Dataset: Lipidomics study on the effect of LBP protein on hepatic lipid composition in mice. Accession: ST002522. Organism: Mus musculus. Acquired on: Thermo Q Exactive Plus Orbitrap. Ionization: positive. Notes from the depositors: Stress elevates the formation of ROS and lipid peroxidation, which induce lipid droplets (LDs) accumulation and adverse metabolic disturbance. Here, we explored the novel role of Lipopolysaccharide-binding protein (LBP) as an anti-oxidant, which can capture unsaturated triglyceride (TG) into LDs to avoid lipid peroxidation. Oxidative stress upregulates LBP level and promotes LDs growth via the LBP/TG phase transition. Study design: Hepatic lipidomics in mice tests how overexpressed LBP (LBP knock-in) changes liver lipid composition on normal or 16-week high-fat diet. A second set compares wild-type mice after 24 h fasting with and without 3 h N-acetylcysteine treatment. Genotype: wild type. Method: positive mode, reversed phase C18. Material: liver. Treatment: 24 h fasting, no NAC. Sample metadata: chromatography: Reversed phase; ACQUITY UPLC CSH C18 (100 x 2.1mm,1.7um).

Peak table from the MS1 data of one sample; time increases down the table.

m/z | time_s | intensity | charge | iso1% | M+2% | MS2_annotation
218.211 | 64 | 2.8e7 | 1 | 13 | 1 | C12H28NO2+
246.242 | 68 | 6.1e7 | 1 | 14 | 1 | C14H32NO2+
290.268 | 68 | 1.5e7 | 1 | 17 | - | C16H36NO3+
226.146 | 70 | 2.6e7 | 1 | 9 | - |
453.166 | 71 | 2.5e8 | 1 | 27 | 7 |
460.268 | 71 | 1.1e8 | 1 | 29 | 5 |
867.369 | 71 | 3.1e7 | 1 | 50 | 22 |
502.315 | 71 | 1.7e7 | 1 | 34 | 7 |
225.138 | 72 | 8.4e7 | 1 | 9 | - | C15H17N2+
432.237 | 72 | 6.5e7 | 1 | 28 | 5 |
516.331 | 72 | 1.5e7 | 1 | 36 | 5 | C30H46NO6+
415.210 | 74 | 1.3e8 | 1 | 28 | 4 |
362.325 | 74 | 2.9e7 | 1 | 26 | - |
274.273 | 75 | 4.6e8 | 1 | 17 | 2 |
318.299 | 75 | 1.2e8 | 1 | 20 | 2 |
346.330 | 87 | 4.5e7 | 1 | 24 | 2 |
302.304 | 88 | 1.5e8 | 1 | 20 | 2 | C18H40NO2+
606.294 | 88 | 5.0e7 | 1 | 33 | 11 |
518.323 | 89 | 2.7e7 | 1 | 25 | - | LPC 18:3, C26H48NO7P [M+H]+
590.320 | 89 | 2.0e7 | 1 | 34 | 8 |
568.338 | 91 | 7.4e8 | 1 | 33 | 7 |
1135.670 | 92 | 1.4e7 | 1 | 66 | 24 | C60H101N2O14P2+
1111.670 | 93 | 1.4e7 | 1 | 64 | 23 |
544.338 | 95 | 4.6e8 | 1 | 31 | 6 |
526.291 | 95 | 2.3e8 | 1 | 32 | 6 | LPE 22:6, C27H44NO7P [M+H]+
1087.670 | 95 | 2.3e7 | 1 | 61 | 25 |
494.323 | 99 | 2.9e7 | 1 | 28 | 7 |
1063.671 | 99 | 2.0e7 | 1 | 70 | 24 |
1045.624 | 99 | 1.3e7 | 1 | 61 | 20 |
520.339 | 100 | 8.9e8 | 1 | 30 | 5 |
502.292 | 101 | 1.3e8 | 1 | 29 | 5 |
1039.671 | 101 | 2.9e7 | 1 | 59 | 19 |
478.292 | 105 | 5.2e7 | 1 | 25 | 4 |
546.354 | 107 | 3.4e7 | 1 | 31 | 7 | LPC 20:3, C28H52NO7P [M+H]+
542.321 | 109 | 1.7e7 | 1 | 30 | - | C26H50NO7P [M+Na]+
282.278 | 111 | 1.2e7 | 1 | 21 | - | C18H36NO+
300.289 | 111 | 1.2e7 | 1 | 19 | - |
374.362 | 112 | 2.9e7 | 1 | 23 | 3 |
330.336 | 113 | 9.3e7 | 1 | 22 | 2 | C20H44NO2+
518.321 | 116 | 3.1e7 | - | - | - | LPC 18:3, C26H48NO7P [M+H]+
534.294 | 116 | 1.2e7 | 1 | 31 | 9 |
1013.653 | 117 | 1.4e7 | 1 | 55 | - | C48H100N2NaO14P2+
991.671 | 118 | 1.1e8 | 1 | 51 | 17 | C48H101N2O14P2+
496.296 | 118 | 1.3e7 | 1 | 24 | - |
496.339 | 120 | 1.7e9 | 1 | 27 | 5 |
356.351 | 123 | 1.7e7 | - | - | - |
949.623 | 124 | 2.2e7 | 1 | 45 | 14 |
1017.686 | 124 | 2.2e7 | 1 | 55 | 20 |
522.354 | 126 | 2.4e8 | 1 | 29 | 5 |
454.292 | 126 | 2.2e8 | 1 | 24 | 4 |
480.307 | 131 | 9.1e7 | 1 | 26 | 4 | LPE 18:1, C23H46NO7P [M+H]+
654.331 | 131 | 1.3e7 | 1 | 38 | 6 |
510.354 | 138 | 2.7e7 | 1 | 28 | 5 |
402.393 | 153 | 1.6e7 | 1 | 26 | 4 | C24H52NO3+
358.367 | 157 | 7.2e7 | 1 | 25 | 3 | C22H48NO2+
524.370 | 166 | 8.4e8 | 1 | 29 | 5 |
562.325 | 167 | 3.8e7 | 1 | 28 | 8 |
1047.734 | 167 | 1.8e7 | 1 | 56 | 19 |
546.352 | 168 | 3.0e8 | 1 | 29 | 5 |
504.305 | 173 | 1.3e7 | 1 | 27 | 4 |
482.323 | 175 | 3.7e8 | 1 | 26 | 5 |
963.639 | 175 | 2.3e7 | 1 | 53 | 17 |
691.529 | 184 | 2.1e7 | 1 | 37 | 9 |
717.544 | 184 | 1.8e7 | 1 | 43 | 10 |
538.386 | 197 | 2.6e7 | 1 | 32 | 6 | LPC 19:0, C27H56NO7P [M+H]+
466.328 | 200 | 1.9e7 | 1 | 26 | 4 | C23H48NO6P [M+H]+
560.367 | 201 | 1.2e7 | 1 | 29 | 6 |
546.352 | 205 | 1.8e7 | 1 | 28 | 5 | C26H54NNaO7P+
518.321 | 206 | 2.1e7 | 1 | 27 | - | LPC 16:0, C24H50NO7P [M+Na]+
747.591 | 263 | 3.0e7 | 1 | 46 | 11 |
456.440 | 275 | 1.2e7 | 1 | 31 | 5 |
722.429 | 294 | 7.2e7 | 1 | 42 | 10 |
638.336 | 294 | 3.4e7 | 1 | 37 | 8 |
708.414 | 294 | 2.8e7 | 1 | 43 | 9 |
621.309 | 294 | 2.6e7 | 1 | 36 | 8 | C33H51O7P2+
666.367 | 296 | 6.4e7 | 1 | 38 | 9 |
338.341 | 348 | 2.2e7 | 1 | 24 | 3 | C22H43NO [M+H]+
860.541 | 350 | 1.4e7 | 1 | 51 | 16 | C48H78NO10P [M+H]+
934.638 | 358 | 2.0e7 | 1 | 64 | 21 |
939.593 | 358 | 1.8e7 | 1 | 57 | 20 |
836.541 | 359 | 3.9e7 | 1 | 50 | 17 |
484.471 | 359 | 2.2e7 | 1 | 32 | 6 |
698.498 | 403 | 3.7e7 | 1 | 45 | 12 |
670.466 | 403 | 3.5e7 | 1 | 45 | 11 | C40H64NO7+
740.544 | 403 | 1.6e7 | 1 | 50 | 14 |
754.560 | 403 | 1.6e7 | 1 | 51 | 15 |
878.567 | 418 | 1.7e7 | 1 | 57 | 17 |
754.536 | 420 | 2.6e7 | 1 | 45 | 12 |
772.547 | 426 | 1.9e7 | 1 | 45 | 12 |
778.536 | 428 | 3.5e7 | 1 | 49 | - |
788.541 | 430 | 1.8e7 | 1 | 48 | - | PG 36:4, C42H75O10P [M+NH4]+
780.552 | 432 | 1.5e8 | 1 | 48 | 13 |
802.533 | 432 | 1.6e7 | 1 | 48 | - |
804.551 | 436 | 1.9e8 | 1 | 51 | 15 | C46H78NO8P [M+H]+
854.567 | 436 | 8.9e7 | 1 | 56 | 16 | C50H81NO8P+
826.533 | 436 | 1.6e7 | 1 | 48 | 18 | C46H78NO8P [M+Na]+
836.520 | 436 | 1.2e7 | 1 | 52 | 14 | PE 44:12, C49H74NO8P [M+H]+
790.557 | 437 | 1.5e7 | 1 | 47 | - |
701.558 | 439 | 1.4e7 | 1 | 44 | 12 | C39H77N2O6P [M+H]+
512.502 | 441 | 1.8e8 | 1 | 35 | 7 | C32H66NO3+
754.536 | 447 | 8.8e7 | 1 | 47 | 12 |
876.557 | 448 | 1.7e8 | 1 | 51 | 14 |
599.502 | 448 | 1.2e8 | 1 | 40 | 8 |
859.530 | 448 | 5.5e7 | 1 | 48 | 16 |
812.542 | 448 | 1.5e7 | 1 | 53 | 19 | PG 38:6, C44H75O10P [M+NH4]+
808.510 | 449 | 1.2e7 | 1 | 44 | - | PS 38:6, C44H74NO10P [M+H]+
830.567 | 450 | 5.5e8 | 1 | 53 | 16 |
394.346 | 453 | 1.0e8 | 1 | 32 | 4 |
774.563 | 454 | 2.7e7 | 1 | 44 | 12 |
812.518 | 454 | 1.5e7 | 1 | 57 | 15 |
780.551 | 455 | 2.8e8 | 1 | 48 | 14 | C42H80NNaO8P+
762.505 | 455 | 7.5e7 | 1 | 50 | 12 | PE 38:7, C43H72NO8P [M+H]+
902.573 | 455 | 2.7e7 | 1 | 59 | - | PI 38:5, C47H81O13P [M+NH4]+
625.518 | 455 | 1.7e7 | 1 | 41 | 9 | C41H69O4+
804.551 | 458 | 2.5e8 | 1 | 50 | - | C46H78NO8P [M+H]+
730.536 | 459 | 2.2e8 | 1 | 44 | 11 | C40H77NO8P+
852.556 | 459 | 6.0e7 | 1 | 48 | 15 | C43H79O13P [M+NH4]+
575.502 | 459 | 5.3e7 | 1 | 39 | 8 |
835.530 | 459 | 2.5e7 | 1 | 45 | 12 | C43H79O13P [M+H]+
792.551 | 464 | 1.7e8 | 1 | 50 | 14 | C45H79NO8P+
878.572 | 465 | 1.8e7 | 1 | 50 | 21 | PI 36:3, C45H81O13P [M+NH4]+
601.518 | 465 | 1.2e7 | 1 | 44 | 10 | C39H69O4+
756.551 | 466 | 7.3e8 | 1 | 47 | 12 |
689.558 | 466 | 4.5e7 | 1 | 42 | 9 |
778.533 | 466 | 1.7e7 | 1 | 46 | - |
806.567 | 469 | 6.8e8 | 1 | 51 | 14 | C46H81NO8P+
788.519 | 469 | 1.3e8 | 1 | 52 | 14 | PE 40:8, C45H74NO8P [M+H]+
828.548 | 469 | 1.2e7 | 1 | 55 | - | C46H80NO8P [M+Na]+
780.551 | 471 | 2.7e8 | 1 | 49 | - | C44H78NO8P [M+H]+
818.566 | 471 | 1.9e7 | 1 | 50 | 16 | C47H80NO8P [M+H]+
738.505 | 474 | 5.1e7 | 1 | 46 | 11 |
832.582 | 474 | 3.6e7 | 1 | 54 | 16 | C48H82NO8P [M+H]+
762.504 | 476 | 7.1e7 | 1 | 48 | - | PE 38:7, C43H72NO8P [M+H]+
764.543 | 476 | 4.4e7 | 1 | 42 | 12 |
575.501 | 476 | 2.9e7 | 1 | 43 | 9 |
698.498 | 477 | 3.3e7 | 1 | 43 | 13 | C42H68NO7+
726.529 | 477 | 1.4e7 | 1 | 49 | - |
782.567 | 481 | 1.8e9 | 1 | 49 | 13 |
1564.127 | 481 | 4.4e7 | 1 | 92 | 53 |
805.553 | 481 | 1.3e7 | - | - | - |
750.505 | 482 | 2.8e7 | 1 | 45 | 19 | PE 37:6, C42H72NO8P [M+H]+
768.552 | 483 | 9.8e7 | 1 | 46 | 12 |
890.572 | 483 | 2.2e7 | 1 | 46 | 15 | PI 37:4, C46H81O13P [M+NH4]+
804.549 | 484 | 2.6e7 | - | - | - | PC 38:7, C46H78NO8P [M+H]+
714.506 | 485 | 2.4e7 | 1 | 44 | 12 | PE 34:3, C39H72NO8P [M+H]+
1210.811 | 485 | 1.7e7 | 1 | 84 | 32 |
832.582 | 487 | 1.7e7 | 1 | 50 | 19 | C48H82NO8P [M+H]+
764.520 | 488 | 6.8e7 | 1 | 48 | 12 | PE 38:6, C43H74NO8P [M+H]+
794.567 | 489 | 3.3e7 | 1 | 50 | 14 | C45H80NO8P [M+H]+
738.506 | 490 | 4.9e7 | 1 | 42 | - | PE 36:5, C41H72NO8P [M+H]+
1512.096 | 492 | 2.9e7 | 1 | 97 | 52 |
778.533 | 492 | 2.0e7 | 1 | 48 | - | C42H78NNaO8P+
756.552 | 493 | 1.2e9 | 1 | 47 | 13 |
744.552 | 494 | 2.7e8 | 1 | 45 | 12 | C41H78NO8P [M+H]+
1562.111 | 495 | 2.2e7 | 1 | 96 | 45 |
806.567 | 498 | 4.8e9 | 1 | 51 | 15 | C46H81NO8P+
1612.127 | 498 | 2.6e8 | 1 | 104 | 56 |
201.639 | 498 | 5.2e7 | 2 | 15 | - |
201.645 | 498 | 3.4e7 | 2 | 13 | - |
201.889 | 498 | 2.6e7 | - | - | - |
201.895 | 498 | 1.7e7 | - | - | - |
806.638 | 500 | 2.2e7 | - | - | - |
740.521 | 502 | 4.6e7 | 1 | 43 | 13 | PE 36:4, C41H74NO8P [M+H]+
1509.133 | 502 | 1.7e7 | 1 | 83 | 45 |
703.574 | 502 | 3.6e8 | 1 | 40 | 10 |
896.563 | 502 | 7.1e7 | 1 | 52 | 15 |
832.583 | 506 | 1.1e9 | 1 | 54 | 16 | C48H82NO8P [M+H]+
1638.144 | 506 | 8.2e7 | 1 | 110 | 56 |
1664.160 | 506 | 2.7e7 | 1 | 95 | 62 |
706.537 | 507 | 3.2e7 | 1 | 42 | 9 | PC 30:0, C38H76NO8P [M+H]+
854.565 | 507 | 2.4e7 | 1 | 54 | 14 | C48H82NO8P [M+Na]+
828.549 | 508 | 4.8e7 | 1 | 54 | 17 | C46H80NO8P [M+Na]+
770.568 | 508 | 2.4e7 | 1 | 50 | 16 | C43H81NO8P+
792.589 | 508 | 1.2e7 | 1 | 48 | - | PC O-38:6, C46H82NO7P [M+H]+
922.578 | 510 | 1.8e7 | 1 | 53 | 16 |
792.552 | 512 | 8.3e7 | 1 | 49 | 16 |
714.506 | 512 | 2.0e7 | 1 | 44 | 12 | PE 34:3, C39H72NO8P [M+H]+
738.646 | 512 | 1.4e7 | 1 | 48 | - |
836.541 | 513 | 5.0e7 | 1 | 50 | 16 | PS 40:6, C46H78NO10P [M+H]+
858.598 | 513 | 2.6e7 | 1 | 56 | - | C50H84NO8P [M+H]+
654.508 | 513 | 1.7e7 | 1 | 44 | - | DG 38:8, C41H64O5 [M+NH4]+
732.552 | 514 | 3.2e8 | 1 | 44 | 11 |
1588.129 | 514 | 1.9e7 | 1 | 91 | - |
1514.112 | 514 | 1.5e7 | 1 | 92 | 44 |
904.589 | 516 | 2.4e8 | 1 | 53 | 15 |
627.534 | 516 | 1.1e8 | 1 | 44 | 10 |
887.562 | 516 | 6.7e7 | 1 | 50 | 15 |
1669.122 | 516 | 1.9e7 | 1 | 101 | 55 |
782.567 | 518 | 3.3e9 | 1 | 49 | 13 |
1564.128 | 518 | 1.9e8 | 1 | 101 | 48 |
1651.075 | 518 | 2.0e7 | 1 | 108 | 48 |
1546.081 | 520 | 8.0e7 | 1 | 97 | 51 |
1528.034 | 521 | 1.0e8 | 1 | 100 | 52 |
623.503 | 521 | 1.9e7 | 1 | 47 | 12 | C41H68O5 [M+H-H2O]+
764.521 | 522 | 1.3e9 | 1 | 48 | 12 | PE 38:6, C43H74NO8P [M+H]+
1590.143 | 523 | 3.8e7 | 1 | 86 | 50 |
808.582 | 524 | 1.1e9 | 1 | 51 | 14 |
1572.095 | 524 | 3.4e7 | 1 | 90 | 44 |
820.583 | 524 | 3.0e7 | 1 | 56 | 18 | C47H82NO8P [M+H]+
872.563 | 524 | 1.5e7 | 1 | 57 | - | C46H83NO12P+
1616.158 | 524 | 1.5e7 | 1 | 86 | 48 |
836.541 | 524 | 1.2e7 | 1 | 64 | - | PS 40:6, C46H78NO10P [M+H]+
202.142 | 524 | 1.2e7 | - | - | - |
790.536 | 525 | 6.3e8 | 1 | 49 | 13 | PE 40:7, C45H76NO8P [M+H]+
1554.049 | 525 | 2.9e7 | 1 | 106 | 55 |
834.597 | 525 | 2.4e7 | 1 | 56 | 20 | C48H85NO8P+
1580.065 | 525 | 2.0e7 | 1 | 93 | 48 |
577.518 | 525 | 1.6e7 | 1 | 42 | - | C37H69O4+
540.534 | 525 | 1.5e7 | 1 | 38 | - |
766.559 | 525 | 1.4e7 | 1 | 49 | - |
1567.145 | 526 | 2.9e7 | 1 | 36 | - |
880.589 | 526 | 1.2e7 | 1 | 44 | - | PI 36:2, C45H83O13P [M+NH4]+
1549.100 | 527 | 3.3e7 | 1 | 54 | - |
1540.129 | 527 | 3.2e7 | 1 | 93 | - |
1522.080 | 527 | 2.2e7 | 1 | 101 | - |
758.568 | 529 | 4.8e9 | 1 | 47 | 12 | C42H81NO8P+
1516.128 | 529 | 3.7e8 | 1 | 93 | 46 |
758.632 | 531 | 2.1e7 | 1 | 59 | - |
820.583 | 534 | 8.6e7 | 1 | 48 | 14 | C47H82NO8P [M+H]+
1542.142 | 535 | 6.9e7 | 1 | 87 | 46 |
813.545 | 535 | 1.3e7 | - | - | - |
784.582 | 536 | 1.2e9 | 1 | 49 | 13 |
1568.156 | 536 | 2.2e7 | 1 | 83 | 36 |
1498.080 | 537 | 5.3e7 | 1 | 85 | 49 |
1524.095 | 537 | 3.1e7 | 1 | 96 | 44 |
730.539 | 537 | 2.2e7 | 1 | 57 | 27 |
740.520 | 538 | 1.3e9 | 1 | 46 | 11 | PE 36:4, C41H74NO8P [M+H]+
1480.033 | 538 | 9.1e7 | 1 | 85 | 41 |
599.502 | 538 | 2.3e7 | 1 | 34 | 9 |
1194.814 | 540 | 1.0e8 | 1 | 79 | 32 |
792.586 | 540 | 1.8e7 | 1 | 55 | - |
1506.048 | 541 | 3.3e7 | 1 | 90 | 50 |
812.541 | 541 | 2.5e7 | - | - | - |
720.552 | 542 | 3.5e7 | 1 | 43 | 12 | C39H79NO8P+
717.589 | 542 | 1.8e7 | 1 | 48 | 11 | C40H81N2O6P [M+H]+
796.582 | 543 | 6.4e7 | 1 | 50 | 14 | C45H83NO8P+
766.536 | 544 | 8.9e8 | 1 | 48 | 13 | PE 38:5, C43H76NO8P [M+H]+
1532.064 | 544 | 4.0e7 | 1 | 90 | 48 |
818.603 | 544 | 1.9e7 | 1 | 52 | - |
625.518 | 544 | 1.3e7 | 1 | 42 | - | C41H69O4+
906.604 | 544 | 1.3e7 | 1 | 49 | 21 |
808.582 | 545 | 3.5e8 | 1 | 52 | - |
1550.111 | 545 | 1.3e7 | 1 | 90 | 46 |
792.549 | 546 | 3.3e7 | 1 | 52 | - |
753.612 | 547 | 7.1e7 | 1 | 42 | 12 |
656.524 | 547 | 3.5e7 | 1 | 38 | 11 | DG 38:7, C41H66O5 [M+NH4]+
787.592 | 547 | 2.8e7 | - | - | - |
1568.157 | 547 | 1.6e7 | 1 | 102 | 56 |
766.572 | 548 | 5.5e7 | 1 | 50 | - | C44H81NO7P+
1500.095 | 548 | 2.5e7 | 1 | 90 | 44 |
716.521 | 549 | 1.1e9 | 1 | 44 | 11 | PE 34:2, C39H74NO8P [M+H]+
746.568 | 549 | 7.1e7 | 1 | 44 | 11 | C41H80NO8P [M+H]+
575.502 | 549 | 2.8e7 | 1 | 43 | 11 |
1432.033 | 550 | 9.0e7 | 1 | 83 | 41 |
748.526 | 550 | 8.4e7 | 1 | 47 | 13 |
606.508 | 550 | 5.8e7 | 1 | 42 | 10 | DG 34:4, C37H64O5 [M+NH4]+
1482.048 | 550 | 1.9e7 | 1 | 85 | - |
796.583 | 552 | 3.4e8 | 1 | 50 | 13 | C45H83NO8P+
778.536 | 552 | 9.5e7 | 1 | 50 | 17 | PE 39:6, C44H76NO8P [M+H]+
1458.049 | 554 | 2.0e7 | 1 | 78 | 41 |
742.537 | 556 | 6.6e8 | 1 | 46 | 12 | PE 36:3, C41H76NO8P [M+H]+
822.598 | 556 | 2.6e7 | 1 | 48 | 17 | C47H85NO8P+
1484.064 | 556 | 2.6e7 | 1 | 94 | 47 |
774.542 | 556 | 2.4e7 | 1 | 46 | 15 | C45H77NO7P+
601.518 | 556 | 1.3e7 | 1 | 38 | - | C39H69O4+
706.540 | 558 | 9.3e7 | 1 | 49 | 14 |
806.567 | 558 | 5.5e7 | 1 | 52 | - |
682.540 | 558 | 1.2e7 | 1 | 56 | 13 |
768.588 | 560 | 1.6e8 | 1 | 46 | 12 | PC O-36:4, C44H82NO7P [M+H]+
632.524 | 562 | 2.0e8 | 1 | 44 | 9 | DG 36:5, C39H66O5 [M+NH4]+
732.555 | 562 | 3.6e7 | 1 | 51 | - |
637.479 | 562 | 1.4e7 | 1 | 38 | - | C39H66NaO5+
766.536 | 563 | 1.8e8 | 1 | 50 | 16 | PE 38:5, C43H76NO8P [M+H]+
794.603 | 563 | 1.5e8 | 1 | 53 | 11 | PC O-38:5, C46H84NO7P [M+H]+
772.583 | 564 | 5.1e8 | 1 | 48 | 13 | C43H82NO8P [M+H]+
810.599 | 565 | 1.5e8 | 1 | 48 | 13 | C46H84NO8P [M+H]+
1606.175 | 565 | 1.7e7 | 1 | 82 | 43 |
834.599 | 568 | 3.1e9 | 1 | 53 | 16 | C48H84NO8P [M+H]+
1668.190 | 568 | 9.3e7 | 1 | 109 | 65 |
208.646 | 568 | 3.2e7 | 2 | 15 | - |
208.653 | 568 | 2.2e7 | 2 | 14 | - |
208.897 | 568 | 1.7e7 | - | - | - |
724.526 | 570 | 2.3e8 | 1 | 44 | 11 |
860.614 | 570 | 3.1e7 | 1 | 54 | 15 |
1558.117 | 570 | 1.8e7 | 1 | 96 | 49 |
632.524 | 571 | 1.9e8 | 1 | 43 | 11 | DG 36:5, C39H66O5 [M+NH4]+
856.580 | 571 | 1.6e7 | 1 | 57 | 19 |
754.536 | 572 | 1.4e8 | 1 | 42 | - | PE 37:4, C42H76NO8P [M+H]+
924.593 | 572 | 4.5e7 | 1 | 56 | 18 |
744.588 | 572 | 1.8e7 | 1 | 46 | - |
682.539 | 573 | 8.9e8 | 1 | 48 | 12 | DG 40:8, C43H68O5 [M+NH4]+
750.541 | 573 | 7.0e7 | 1 | 47 | 12 |
337.273 | 573 | 3.1e7 | 1 | 24 | - | C21H37O3+
687.494 | 573 | 2.8e7 | 1 | 47 | 13 |
768.551 | 573 | 2.7e7 | 1 | 41 | 13 |
665.513 | 573 | 2.1e7 | 1 | 45 | 12 |
710.571 | 573 | 2.0e7 | 1 | 45 | - |
780.552 | 574 | 1.3e7 | 1 | 56 | - |
756.547 | 575 | 2.7e7 | 1 | 37 | - |
1568.159 | 575 | 1.5e7 | 1 | 89 | - |
734.568 | 576 | 1.8e9 | 1 | 44 | 11 |
1468.128 | 576 | 5.0e7 | 1 | 92 | 46 |
731.605 | 577 | 1.9e8 | 1 | 44 | 13 | C41H84N2O6P+
1494.143 | 579 | 3.7e7 | 1 | 92 | 45 |
610.184 | 581 | 1.6e7 | 1 | 57 | 42 |
760.583 | 583 | 3.9e9 | 1 | 47 | 12 | C42H82NO8P [M+H]+
1520.159 | 583 | 1.8e8 | 1 | 95 | 47 |
730.537 | 584 | 2.0e7 | 1 | 55 | - | PE 35:2, C40H76NO8P [M+H]+
1570.174 | 585 | 8.5e7 | 1 | 95 | 55 |
1552.128 | 585 | 2.7e7 | 1 | 88 | 51 |
810.598 | 587 | 2.4e9 | 1 | 51 | 14 | C46H84NO8P [M+H]+
1620.190 | 587 | 6.8e7 | 1 | 119 | 58 |
1602.143 | 587 | 5.7e7 | 1 | 101 | 56 |
202.646 | 587 | 2.5e7 | 2 | 14 | - |
202.652 | 587 | 1.6e7 | 2 | 14 | - |
202.897 | 587 | 1.3e7 | - | - | - |
792.552 | 588 | 1.1e9 | 1 | 51 | 14 | PE 40:6, C45H78NO8P [M+H]+
1584.096 | 588 | 6.9e7 | 1 | 97 | 50 |
836.614 | 589 | 1.1e8 | 1 | 53 | 16 |
651.534 | 589 | 1.6e7 | 1 | 44 | - | C43H72O5 [M+H-H2O]+
538.518 | 592 | 1.3e8 | 1 | 37 | 7 | Cer 34:1;O2, C34H67NO3 [M+H]+
520.508 | 592 | 7.8e7 | 1 | 36 | 6 | Cer 34:1;O2, C34H67NO3 [M+H-H2O]+
900.594 | 592 | 6.0e7 | 1 | 52 | 16 |
582.508 | 593 | 1.3e7 | 1 | 53 | - |
658.539 | 594 | 5.0e8 | 1 | 47 | 12 | DG 38:6, C41H68O5 [M+NH4]+
641.513 | 594 | 2.0e7 | 1 | 39 | - |
337.273 | 594 | 1.8e7 | 1 | 26 | - | C21H37O3+
663.495 | 594 | 1.5e7 | - | - | - |
832.581 | 594 | 1.2e7 | 1 | 64 | - | C46H84NO8P [M+Na]+
768.552 | 596 | 5.6e7 | 1 | 45 | - |
1596.190 | 596 | 2.2e7 | 1 | 90 | 47 |
1578.143 | 596 | 2.0e7 | 1 | 104 | 57 |
786.599 | 599 | 4.1e9 | 1 | 49 | 13 | C44H85NO8P+
1572.190 | 599 | 1.8e8 | 1 | 98 | 50 |
684.555 | 599 | 8.8e7 | 1 | 46 | 12 |
663.453 | 601 | 1.3e8 | 1 | 48 | 10 |
680.479 | 601 | 6.5e7 | 1 | 50 | 12 |
764.573 | 601 | 4.9e7 | 1 | 54 | 14 |
708.511 | 601 | 1.5e7 | 1 | 49 | 11 |
848.614 | 603 | 3.3e7 | 1 | 55 | 16 | C49H86NO8P [M+H]+
808.580 | 603 | 2.1e7 | 1 | 49 | - |
750.558 | 603 | 1.9e7 | 1 | 48 | 15 |
718.537 | 604 | 9.1e7 | 1 | 47 | 10 | PE 34:1, C39H76NO8P [M+H]+
608.524 | 604 | 6.9e7 | 1 | 41 | 10 |
876.594 | 604 | 1.2e7 | 1 | 56 | - |
1554.143 | 606 | 3.0e7 | 1 | 106 | 48 |
768.552 | 608 | 2.0e9 | 1 | 47 | 13 |
1536.096 | 608 | 2.5e8 | 1 | 94 | 47 |
568.565 | 608 | 3.6e7 | 1 | 40 | 8 | C36H74NO3+
627.534 | 609 | 3.2e7 | 1 | 44 | 10 |
794.567 | 610 | 8.9e7 | 1 | 52 | 15 |
1562.112 | 610 | 1.7e7 | 1 | 82 | 49 |
718.574 | 611 | 1.4e7 | 1 | 40 | - | PC O-32:1, C40H80NO7P [M+H]+
634.540 | 612 | 2.0e9 | 1 | 43 | 10 |
617.513 | 612 | 1.0e8 | 1 | 43 | 9 | C39H69O5+
337.273 | 612 | 7.9e7 | 1 | 22 | 3 | C21H37O3+
599.502 | 612 | 3.6e7 | 1 | 40 | 10 |
639.494 | 613 | 7.8e7 | 1 | 39 | 9 |
748.584 | 613 | 2.2e7 | 1 | 43 | 12 | C41H82NO8P [M+H]+
836.614 | 614 | 1.2e8 | 1 | 52 | 16 |
745.620 | 614 | 2.5e7 | 1 | 49 | 16 |
812.614 | 616 | 5.0e8 | 1 | 50 | 14 | C46H87NO8P+
794.604 | 617 | 1.6e7 | 1 | 51 | - | PC O-38:5, C46H84NO7P [M+H]+
540.534 | 617 | 1.4e7 | 1 | 39 | 6 |
774.599 | 618 | 9.6e7 | 1 | 52 | 12 |
710.571 | 618 | 3.1e7 | 1 | 50 | - | DG 42:8, C45H72O5 [M+NH4]+
1512.097 | 618 | 2.3e7 | 1 | 88 | 52 |
744.552 | 619 | 9.9e8 | 1 | 46 | 12 |
1488.097 | 619 | 6.1e7 | 1 | 93 | 46 |
776.557 | 619 | 5.3e7 | 1 | 48 | - | C45H79NO7P+
603.534 | 619 | 1.9e7 | 1 | 45 | 13 | C39H71O4+
720.589 | 621 | 8.5e7 | 1 | 44 | 11 | C40H83NO7P+
752.557 | 621 | 6.1e7 | 1 | 46 | 12 |
806.567 | 621 | 4.8e7 | 1 | 47 | 19 | C46H81NO8P+
824.614 | 622 | 1.2e8 | 1 | 54 | 15 | C47H86NO8P [M+H]+
746.604 | 624 | 1.2e8 | 1 | 45 | 10 |
313.273 | 625 | 1.8e7 | 1 | 20 | - |
658.540 | 627 | 4.8e8 | 1 | 46 | - | DG 38:6, C41H68O5 [M+NH4]+
663.494 | 627 | 5.5e7 | 1 | 43 | - |
641.514 | 627 | 1.5e7 | 1 | 39 | - |
660.554 | 629 | 2.3e8 | 1 | 43 | 10 | DG 38:5, C41H70O5 [M+NH4]+
339.288 | 629 | 2.5e7 | 1 | 23 | - | C21H39O3+
665.509 | 629 | 2.0e7 | 1 | 43 | - |
796.619 | 630 | 4.2e7 | 1 | 53 | 14 |
684.555 | 631 | 6.2e8 | 1 | 46 | 12 | DG 40:7, C43H70O5 [M+NH4]+
689.510 | 631 | 6.7e7 | 1 | 48 | 12 |
782.567 | 631 | 6.1e7 | 1 | 41 | - |
778.572 | 631 | 1.8e7 | 1 | 51 | - | C45H81NO7P+
705.484 | 631 | 1.4e7 | 1 | 48 | 14 |
667.529 | 631 | 1.4e7 | 1 | 48 | 14 |
710.571 | 631 | 1.2e7 | 1 | 61 | - | DG 42:8, C45H72O5 [M+NH4]+
712.586 | 632 | 3.3e7 | 1 | 51 | 14 |
794.567 | 632 | 1.2e8 | 1 | 49 | 14 | PE 40:5, C45H80NO8P [M+H]+
800.614 | 634 | 1.7e8 | 1 | 51 | 14 | C45H86NO8P [M+H]+
838.629 | 635 | 1.0e8 | 1 | 52 | 15 |
622.540 | 635 | 1.2e7 | 1 | 46 | 12 | DG 35:3, C38H68O5 [M+NH4]+
770.567 | 636 | 1.1e8 | 1 | 47 | 13 | PE 38:3, C43H80NO8P [M+H]+
862.629 | 636 | 2.3e7 | 1 | 50 | - | C50H88NO8P [M+H]+
575.429 | 637 | 3.2e7 | 1 | 38 | 9 |
684.202 | 638 | 6.0e7 | 1 | 62 | 46 |
